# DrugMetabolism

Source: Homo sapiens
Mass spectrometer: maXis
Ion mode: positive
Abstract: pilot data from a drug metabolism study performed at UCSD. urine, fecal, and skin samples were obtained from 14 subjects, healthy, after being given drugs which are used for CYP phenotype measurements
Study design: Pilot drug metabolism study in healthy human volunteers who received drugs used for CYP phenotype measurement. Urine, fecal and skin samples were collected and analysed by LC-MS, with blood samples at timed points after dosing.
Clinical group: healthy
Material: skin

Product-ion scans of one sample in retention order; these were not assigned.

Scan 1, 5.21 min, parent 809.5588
- m/z:483.3409, rel:1
- m/z:805.6098, rel:1
- m/z:806.6133, rel:1
- m/z:809.5591, rel:100

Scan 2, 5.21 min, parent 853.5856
- m/z:209.0813, rel:1
- m/z:311.2961, rel:1
- m/z:359.2433, rel:1
- m/z:365.1367, rel:1
- m/z:383.3131, rel:1
- m/z:411.3654, rel:1
- m/z:419.3230, rel:2
- m/z:849.5449, rel:2
- m/z:849.6473, rel:1
- m/z:850.0022, rel:1
- m/z:850.6033, rel:3
- m/z:851.5302, rel:2
- m/z:851.6486, rel:1
- m/z:853.5872, rel:100

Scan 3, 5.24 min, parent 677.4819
- m/z:677.4809, rel:100

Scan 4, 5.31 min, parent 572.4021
- m/z:81.0263, rel:42
- m/z:99.0777, rel:27
- m/z:117.0877, rel:43
- m/z:157.1015, rel:74
- m/z:175.1302, rel:35
- m/z:186.1227, rel:100
- m/z:215.1436, rel:48
- m/z:244.1643, rel:26
- m/z:273.1895, rel:24
- m/z:331.2102, rel:27
- m/z:389.2547, rel:47
- m/z:447.2921, rel:50
- m/z:505.3360, rel:33
- m/z:563.3779, rel:34

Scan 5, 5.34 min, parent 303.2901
- m/z:79.9545, rel:8
- m/z:85.1000, rel:26
- m/z:89.0557, rel:92
- m/z:90.0267, rel:12
- m/z:107.0663, rel:100
- m/z:111.1130, rel:12
- m/z:113.1292, rel:12
- m/z:141.1601, rel:10
- m/z:242.2355, rel:10

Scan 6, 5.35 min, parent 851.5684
- m/z:177.1143, rel:2
- m/z:193.1144, rel:2
- m/z:355.0668, rel:3
- m/z:365.1409, rel:2
- m/z:431.3511, rel:2
- m/z:444.3377, rel:2
- m/z:847.5320, rel:3
- m/z:847.5810, rel:5
- m/z:847.6675, rel:2
- m/z:848.5511, rel:7
- m/z:849.4834, rel:2
- m/z:849.5430, rel:5
- m/z:850.0227, rel:3
- m/z:851.5693, rel:100

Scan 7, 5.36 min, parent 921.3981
- m/z:337.1012, rel:6
- m/z:431.3382, rel:6
- m/z:455.3312, rel:7
- m/z:477.3701, rel:7
- m/z:479.3484, rel:7
- m/z:500.3829, rel:6
- m/z:511.3525, rel:8
- m/z:649.3663, rel:6
- m/z:720.7168, rel:5
- m/z:917.5340, rel:11
- m/z:917.5915, rel:16
- m/z:918.6366, rel:11
- m/z:919.5931, rel:10
- m/z:921.3951, rel:100

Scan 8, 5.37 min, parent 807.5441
- m/z:275.2074, rel:1
- m/z:283.2767, rel:2
- m/z:355.0700, rel:4
- m/z:365.1466, rel:2
- m/z:463.3119, rel:1
- m/z:495.3414, rel:2
- m/z:497.2614, rel:1
- m/z:803.5234, rel:2
- m/z:804.5203, rel:5
- m/z:805.0195, rel:4
- m/z:805.5112, rel:3
- m/z:805.5626, rel:5
- m/z:806.0131, rel:3
- m/z:807.5439, rel:100

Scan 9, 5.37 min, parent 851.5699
- m/z:423.3098, rel:8
- m/z:449.3210, rel:8
- m/z:450.1838, rel:8
- m/z:472.3628, rel:8
- m/z:515.2880, rel:10
- m/z:533.8439, rel:8
- m/z:847.5412, rel:21
- m/z:848.5336, rel:20
- m/z:848.6254, rel:12
- m/z:849.5363, rel:13
- m/z:849.5925, rel:18
- m/z:849.9589, rel:10
- m/z:850.0264, rel:15
- m/z:851.5679, rel:100

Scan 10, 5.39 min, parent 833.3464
- m/z:221.1446, rel:4
- m/z:244.1605, rel:4
- m/z:311.6927, rel:4
- m/z:349.1836, rel:5
- m/z:357.0748, rel:4
- m/z:375.3177, rel:4
- m/z:385.3167, rel:6
- m/z:422.2502, rel:4
- m/z:516.4055, rel:5
- m/z:829.4974, rel:15
- m/z:830.4941, rel:10
- m/z:830.5640, rel:11
- m/z:831.5266, rel:16
- m/z:833.3452, rel:100

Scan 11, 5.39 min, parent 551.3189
- m/z:137.0907, rel:1
- m/z:167.1063, rel:1
- m/z:184.9970, rel:1
- m/z:191.1363, rel:1
- m/z:449.2454, rel:1
- m/z:477.2486, rel:4
- m/z:478.2618, rel:2
- m/z:495.2594, rel:1
- m/z:514.4066, rel:2
- m/z:548.3152, rel:1
- m/z:548.4055, rel:1
- m/z:549.3026, rel:11
- m/z:549.3760, rel:6
- m/z:551.3198, rel:100

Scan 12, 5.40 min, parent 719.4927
- m/z:191.0728, rel:1
- m/z:310.2832, rel:1
- m/z:349.2772, rel:2
- m/z:355.0667, rel:5
- m/z:365.1351, rel:2
- m/z:380.2413, rel:2
- m/z:437.2271, rel:1
- m/z:715.4528, rel:2
- m/z:716.4622, rel:15
- m/z:716.9621, rel:11
- m/z:717.4616, rel:9
- m/z:717.5095, rel:6
- m/z:717.9638, rel:2
- m/z:719.4918, rel:100

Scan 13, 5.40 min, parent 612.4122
- m/z:117.0857, rel:1
- m/z:189.1600, rel:2
- m/z:215.1482, rel:2
- m/z:273.1815, rel:2
- m/z:283.2621, rel:1
- m/z:295.2241, rel:2
- m/z:429.3720, rel:3
- m/z:430.3878, rel:1
- m/z:505.3345, rel:2
- m/z:609.4268, rel:3
- m/z:609.4736, rel:2
- m/z:610.3276, rel:2
- m/z:610.4108, rel:2
- m/z:612.4125, rel:100

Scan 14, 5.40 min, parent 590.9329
- m/z:87.0399, rel:24
- m/z:101.0922, rel:14
- m/z:108.0819, rel:100
- m/z:115.0704, rel:15
- m/z:117.0880, rel:82
- m/z:137.1026, rel:61
- m/z:157.1195, rel:15
- m/z:166.1260, rel:53
- m/z:175.1286, rel:40
- m/z:195.1458, rel:21
- m/z:204.1511, rel:23
- m/z:233.1737, rel:59
- m/z:291.2165, rel:15
- m/z:589.4121, rel:15

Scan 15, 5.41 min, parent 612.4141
- m/z:157.0998, rel:1
- m/z:175.1337, rel:1
- m/z:186.1212, rel:1
- m/z:215.1445, rel:1
- m/z:233.1751, rel:1
- m/z:244.1653, rel:1
- m/z:283.2624, rel:3
- m/z:360.2577, rel:1
- m/z:429.3806, rel:1
- m/z:609.3568, rel:1
- m/z:609.4193, rel:2
- m/z:609.4579, rel:2
- m/z:610.4261, rel:1
- m/z:612.4140, rel:100

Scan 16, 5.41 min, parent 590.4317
- m/z:99.0762, rel:20
- m/z:108.0822, rel:99
- m/z:115.0719, rel:36
- m/z:117.0878, rel:91
- m/z:137.1045, rel:100
- m/z:157.1210, rel:27
- m/z:166.1280, rel:63
- m/z:175.1313, rel:97
- m/z:195.1501, rel:23
- m/z:204.1524, rel:40
- m/z:233.1761, rel:57
- m/z:262.1978, rel:30
- m/z:291.2195, rel:20
- m/z:587.4155, rel:36

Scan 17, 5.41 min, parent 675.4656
- m/z:225.0337, rel:2
- m/z:263.1285, rel:2
- m/z:294.2169, rel:2
- m/z:324.1437, rel:2
- m/z:355.0734, rel:6
- m/z:365.1375, rel:10
- m/z:366.1407, rel:2
- m/z:636.0854, rel:3
- m/z:672.4332, rel:9
- m/z:672.4750, rel:7
- m/z:672.9403, rel:7
- m/z:673.4473, rel:6
- m/z:673.9397, rel:6
- m/z:675.4633, rel:100

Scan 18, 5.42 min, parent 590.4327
- m/z:87.0397, rel:24
- m/z:99.0763, rel:18
- m/z:108.0827, rel:75
- m/z:117.0882, rel:61
- m/z:137.1044, rel:74
- m/z:157.1197, rel:20
- m/z:166.1271, rel:42
- m/z:175.1318, rel:59
- m/z:195.1482, rel:25
- m/z:204.1530, rel:35
- m/z:233.1754, rel:63
- m/z:291.2192, rel:18
- m/z:587.4117, rel:100
- m/z:588.4138, rel:60

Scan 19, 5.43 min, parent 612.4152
- m/z:133.0845, rel:1
- m/z:175.1323, rel:1
- m/z:215.1420, rel:1
- m/z:244.1670, rel:1
- m/z:273.1879, rel:1
- m/z:283.2602, rel:5
- m/z:284.2662, rel:2
- m/z:302.2097, rel:1
- m/z:505.3328, rel:1
- m/z:609.3237, rel:1
- m/z:609.3818, rel:2
- m/z:609.4536, rel:2
- m/z:610.4467, rel:2
- m/z:612.4141, rel:100

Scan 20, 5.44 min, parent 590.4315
- m/z:99.0763, rel:21
- m/z:108.0825, rel:74
- m/z:115.0719, rel:21
- m/z:117.0875, rel:55
- m/z:137.1046, rel:69
- m/z:166.1266, rel:65
- m/z:175.1314, rel:72
- m/z:195.1472, rel:22
- m/z:204.1542, rel:43
- m/z:233.1742, rel:55
- m/z:262.1948, rel:16
- m/z:291.2169, rel:23
- m/z:587.4140, rel:100
- m/z:588.4174, rel:37

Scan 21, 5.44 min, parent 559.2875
- m/z:175.1301, rel:1
- m/z:207.1348, rel:2
- m/z:227.1624, rel:1
- m/z:251.1245, rel:1
- m/z:267.1590, rel:1
- m/z:298.1414, rel:1
- m/z:301.2123, rel:1
- m/z:355.0593, rel:1
- m/z:439.3321, rel:1
- m/z:556.3355, rel:1
- m/z:556.3851, rel:1
- m/z:557.4001, rel:16
- m/z:557.5707, rel:1
- m/z:559.2892, rel:100

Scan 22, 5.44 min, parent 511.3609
- m/z:89.0542, rel:1
- m/z:133.0841, rel:1
- m/z:239.2361, rel:1
- m/z:257.2444, rel:2
- m/z:363.1814, rel:1
- m/z:451.3736, rel:1
- m/z:471.3480, rel:1
- m/z:472.3321, rel:2
- m/z:473.3536, rel:1
- m/z:494.3412, rel:1
- m/z:508.3173, rel:1
- m/z:509.2993, rel:1
- m/z:509.3463, rel:14
- m/z:511.3606, rel:100

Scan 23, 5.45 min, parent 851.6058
- m/z:174.1563, rel:1
- m/z:207.0957, rel:1
- m/z:227.1230, rel:1
- m/z:274.2366, rel:1
- m/z:535.3949, rel:1
- m/z:536.4118, rel:1
- m/z:835.8737, rel:1
- m/z:847.5672, rel:2
- m/z:847.6366, rel:1
- m/z:847.6776, rel:1
- m/z:848.6627, rel:1
- m/z:849.5600, rel:2
- m/z:849.6039, rel:2
- m/z:851.6050, rel:100

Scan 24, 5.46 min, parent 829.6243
- m/z:101.0910, rel:7
- m/z:115.1092, rel:45
- m/z:117.0874, rel:8
- m/z:173.1521, rel:100
- m/z:174.1583, rel:20
- m/z:175.1300, rel:8
- m/z:231.1947, rel:31
- m/z:232.1955, rel:7
- m/z:347.2780, rel:7
- m/z:407.3117, rel:5
- m/z:825.6113, rel:5
- m/z:826.5947, rel:8
- m/z:827.4977, rel:5
- m/z:827.5938, rel:6

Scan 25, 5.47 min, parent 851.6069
- m/z:379.3156, rel:1
- m/z:408.3022, rel:1
- m/z:421.2884, rel:1
- m/z:422.3081, rel:1
- m/z:451.3208, rel:1
- m/z:452.3331, rel:1
- m/z:535.3282, rel:1
- m/z:847.5299, rel:1
- m/z:847.5869, rel:1
- m/z:847.6846, rel:1
- m/z:848.0427, rel:1
- m/z:848.5336, rel:1
- m/z:849.5430, rel:2
- m/z:851.6041, rel:100

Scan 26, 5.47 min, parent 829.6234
- m/z:115.1092, rel:43
- m/z:117.0868, rel:8
- m/z:173.1520, rel:100
- m/z:174.1537, rel:16
- m/z:175.1307, rel:8
- m/z:191.1607, rel:6
- m/z:231.1951, rel:29
- m/z:233.1682, rel:9
- m/z:289.2402, rel:8
- m/z:471.3412, rel:7
- m/z:825.5284, rel:9
- m/z:826.5713, rel:9
- m/z:826.6326, rel:7
- m/z:827.5741, rel:17

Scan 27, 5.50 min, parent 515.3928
- m/z:227.1259, rel:1
- m/z:245.1413, rel:1
- m/z:313.2729, rel:1
- m/z:323.2766, rel:1
- m/z:415.2755, rel:1
- m/z:425.9872, rel:1
- m/z:469.3763, rel:1
- m/z:475.3206, rel:1
- m/z:477.3335, rel:1
- m/z:495.3505, rel:1
- m/z:498.3795, rel:1
- m/z:512.3625, rel:18
- m/z:513.3713, rel:12
- m/z:515.3919, rel:100

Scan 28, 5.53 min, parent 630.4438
- m/z:99.0787, rel:26
- m/z:117.0880, rel:83
- m/z:157.1002, rel:29
- m/z:157.1175, rel:26
- m/z:175.1329, rel:58
- m/z:186.1212, rel:95
- m/z:215.1440, rel:100
- m/z:244.1674, rel:73
- m/z:273.1859, rel:29
- m/z:331.2143, rel:24
- m/z:389.2550, rel:33
- m/z:447.2968, rel:63
- m/z:505.3328, rel:32
- m/z:563.3707, rel:29

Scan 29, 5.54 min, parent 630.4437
- m/z:81.0271, rel:20
- m/z:117.0875, rel:39
- m/z:157.1012, rel:32
- m/z:175.1327, rel:28
- m/z:186.1235, rel:100
- m/z:215.1442, rel:51
- m/z:233.1733, rel:21
- m/z:244.1672, rel:50
- m/z:273.1860, rel:40
- m/z:331.2238, rel:22
- m/z:389.2521, rel:31
- m/z:447.2927, rel:21
- m/z:505.3379, rel:28
- m/z:563.3781, rel:23

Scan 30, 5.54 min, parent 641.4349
- m/z:215.1430, rel:2
- m/z:244.1633, rel:1
- m/z:283.2653, rel:1
- m/z:311.2923, rel:2
- m/z:389.2507, rel:2
- m/z:429.2895, rel:1
- m/z:447.2864, rel:1
- m/z:638.4357, rel:1
- m/z:638.5076, rel:1
- m/z:638.6006, rel:2
- m/z:639.3840, rel:1
- m/z:639.4832, rel:2
- m/z:639.6068, rel:1
- m/z:641.4352, rel:100
